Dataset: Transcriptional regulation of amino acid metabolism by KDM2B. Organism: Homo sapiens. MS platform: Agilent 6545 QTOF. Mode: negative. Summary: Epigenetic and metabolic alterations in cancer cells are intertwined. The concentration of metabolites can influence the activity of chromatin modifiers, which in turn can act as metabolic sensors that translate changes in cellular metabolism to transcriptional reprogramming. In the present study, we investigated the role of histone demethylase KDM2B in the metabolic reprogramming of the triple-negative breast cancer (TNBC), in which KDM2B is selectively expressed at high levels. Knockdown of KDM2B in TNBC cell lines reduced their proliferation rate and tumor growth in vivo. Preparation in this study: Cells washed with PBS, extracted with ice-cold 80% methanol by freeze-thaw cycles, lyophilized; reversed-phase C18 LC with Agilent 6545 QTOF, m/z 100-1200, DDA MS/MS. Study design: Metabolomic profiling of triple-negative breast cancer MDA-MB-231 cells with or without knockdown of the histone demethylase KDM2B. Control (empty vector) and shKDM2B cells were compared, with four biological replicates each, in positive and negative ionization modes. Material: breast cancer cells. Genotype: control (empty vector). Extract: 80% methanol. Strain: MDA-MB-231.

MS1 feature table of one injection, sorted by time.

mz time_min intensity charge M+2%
533.042 13.96 1.5e5 - -
452.999 13.96 1.3e5 - -
322.993 13.96 1.1e5 - -
557.025 13.96 7.9e4 1 -
313.149 13.96 2.3e5 1 -
485.005 13.96 1.4e5 - -
187.133 13.96 1.2e5 - -
381.017 13.96 7.1e4 - -
575.054 13.96 7.1e4 - -
571.041 13.96 6.7e4 - -
607.021 13.96 5.7e4 - -
613.010 13.96 5.1e4 - -
659.034 13.96 4.4e4 - -
517.012 13.98 1.1e5 - -
331.046 13.98 9.1e4 - -
348.060 13.98 4.7e4 - -
538.021 13.98 3.7e4 - -
655.023 13.98 3.6e4 - -
162.019 13.98 1.2e5 - -
535.022 13.98 9.8e4 - -
567.008 13.98 7.7e4 - -
336.146 13.98 5.0e4 - -
623.035 13.98 3.7e4 - -
287.223 14.00 1.7e5 1 -
328.167 14.00 4.2e4 - -
257.176 14.00 8.1e4 - -
314.988 14.00 5.3e4 - -
599.036 14.01 5.7e4 - -
329.004 14.01 5.5e4 - -
287.039 14.01 5.0e4 - -
327.164 14.02 1.9e5 - -
479.014 14.02 9.7e4 - -
383.014 14.02 7.8e4 - -
295.155 14.02 6.9e4 - -
244.985 14.02 5.6e4 - -
537.018 14.03 2.1e5 - -
299.187 14.03 1.2e5 1 -
428.998 14.03 8.6e4 - -
180.988 14.03 5.0e4 - -
355.000 14.04 1.1e5 - -
551.032 14.06 1.7e5 - -
493.011 14.06 1.0e5 - -
374.988 14.06 7.8e4 - -
627.027 14.06 6.2e4 1 -
621.040 14.06 4.3e4 - -
173.027 14.07 1.6e5 - -
490.995 14.07 1.2e5 - -
567.027 14.07 7.4e4 1 -
269.176 14.07 7.3e4 - -
351.008 14.07 6.5e4 - -
416.998 14.08 9.7e4 - -
380.997 14.08 7.1e4 - -
160.975 14.08 5.1e4 - -
561.036 14.08 1.2e5 - -
429.017 14.08 8.2e4 - -
397.011 14.08 6.7e4 - -
647.014 14.08 6.0e4 - -
597.018 14.09 1.2e5 - -
161.044 14.11 5.1e4 - -
613.008 14.11 4.7e4 - -
303.218 14.11 4.0e4 - -
324.991 14.12 4.9e4 - -
470.096 14.12 3.7e4 - -
392.998 14.14 6.8e4 - -
540.992 14.14 6.4e4 - -
570.027 14.14 3.7e4 - -
333.038 14.15 6.2e4 - -
523.001 14.16 1.6e5 - -
265.142 14.16 1.0e5 1 -
356.980 14.16 6.9e4 - -
603.048 14.16 5.2e4 - -
346.177 14.17 1.4e5 1 -
507.028 14.17 8.2e4 - -
535.002 14.17 7.9e4 - -
463.021 14.17 7.8e4 - -
647.056 14.17 6.1e4 1 -
251.969 14.17 4.8e4 - -
365.004 14.17 4.7e4 - -
691.043 14.17 4.3e4 - -
595.041 14.18 6.3e4 - -
649.033 14.18 4.5e4 - -
424.119 14.19 3.0e5 1 -
499.021 14.19 1.3e5 1 -
419.013 14.19 1.0e5 - -
525.018 14.19 9.0e4 - -
521.005 14.19 8.9e4 - -
263.165 14.19 8.5e4 - -
625.053 14.19 5.7e4 - -
470.124 14.19 5.4e4 - -
555.007 14.20 1.6e5 - -
531.028 14.20 1.1e5 - -
356.998 14.20 6.9e4 - -
583.041 14.21 1.5e5 - -
457.010 14.21 9.0e4 - -
589.032 14.21 6.9e4 - -
639.028 14.21 4.3e4 - -
339.200 14.22 6.9e4 - -
285.207 14.23 8.9e4 - -
333.018 14.23 4.5e4 - -
545.042 14.24 8.9e4 - -
329.197 14.24 4.8e4 - -
584.044 14.24 3.6e4 - -
569.024 14.25 1.9e5 - -
629.026 14.25 9.7e4 - -
567.027 14.25 7.9e4 - -
577.013 14.25 7.5e4 - -
396.991 14.25 7.0e4 - -
575.052 14.25 6.6e4 - -
459.202 14.25 6.3e4 1 -
300.992 14.25 6.3e4 - -
603.009 14.25 5.0e4 - -
549.017 14.26 1.2e5 - -
161.044 14.26 5.0e4 - -
301.166 14.26 4.4e4 - -
552.036 14.26 3.7e4 - -
565.012 14.27 1.3e5 - -
671.035 14.27 3.6e4 - -
481.031 14.28 9.3e4 - -
535.002 14.28 8.6e4 - -
287.223 14.29 1.1e5 - -
511.021 14.29 9.7e4 1 -
361.010 14.29 6.4e4 - -
621.039 14.29 4.7e4 - -
284.999 14.29 4.3e4 - -
567.008 14.29 7.2e4 - -
215.042 14.29 6.1e4 - -
297.117 14.30 2.1e5 1 -
292.156 14.30 3.8e4 - -
453.287 14.31 2.0e5 1 -
267.115 14.31 4.1e4 - -
349.056 14.32 7.7e4 - -
653.045 14.32 4.5e4 - -
381.017 14.33 6.4e4 - -
301.202 14.33 4.0e4 - -
681.040 14.33 3.9e4 - -
201.149 14.34 2.6e5 1 -
227.165 14.34 1.0e5 1 -
259.192 14.34 4.9e4 - -
161.044 14.37 4.4e4 - -
273.207 14.37 3.6e4 - -
395.244 14.37 1.0e5 1 -
418.995 14.37 7.7e4 - -
345.062 14.37 4.1e4 - -
339.163 14.38 1.3e5 1 -
372.991 14.38 1.1e5 - -
465.018 14.38 9.6e4 - -
585.018 14.38 7.7e4 - -
267.010 14.38 4.9e4 - -
293.069 14.38 4.4e4 - -
300.992 14.38 4.4e4 - -
529.011 14.39 9.4e4 - -
535.021 14.39 7.8e4 - -
451.039 14.39 7.7e4 - -
360.991 14.39 4.7e4 - -
611.034 14.41 1.0e5 - -
481.011 14.41 8.6e4 - -
283.192 14.41 8.5e4 - -
545.006 14.41 7.2e4 - -
577.013 14.41 7.1e4 - -
599.036 14.41 6.7e4 1 -
475.001 14.41 6.3e4 - -
571.040 14.41 5.6e4 - -
357.228 14.41 5.4e4 - -
575.015 14.42 7.3e4 - -
539.015 14.42 6.7e4 - -
381.018 14.42 6.1e4 - -
607.061 14.42 5.9e4 - -
617.026 14.42 5.6e4 - -
623.036 14.42 4.9e4 - -
659.034 14.42 3.6e4 - -
635.014 14.43 5.3e4 - -
365.005 14.43 4.0e4 - -
453.287 14.44 3.3e5 1 5
390.240 14.44 1.3e5 - -
595.042 14.44 6.8e4 - -
331.249 14.44 5.5e4 - -
256.985 14.44 3.6e4 - -
180.899 14.45 5.2e4 - -
241.145 14.45 6.5e4 - -
375.007 14.45 4.9e4 - -
229.180 14.47 1.1e5 1 -
581.024 14.47 9.9e4 - -
279.053 14.47 9.6e4 - -
429.017 14.47 6.1e4 - -
385.011 14.47 5.1e4 - -
173.027 14.48 1.8e5 - -
633.037 14.48 1.1e5 - -
249.149 14.48 9.0e4 - -
535.002 14.48 8.8e4 - -
289.073 14.48 7.9e4 - -
543.026 14.48 7.0e4 - -
213.149 14.48 5.4e4 - -
603.008 14.48 5.2e4 - -
376.985 14.49 4.1e4 - -
301.122 14.49 6.2e4 - -
621.037 14.49 4.5e4 - -
269.005 14.49 3.9e4 - -
563.033 14.50 1.1e5 - -
572.999 14.50 8.6e4 - -
591.028 14.50 6.3e4 - -
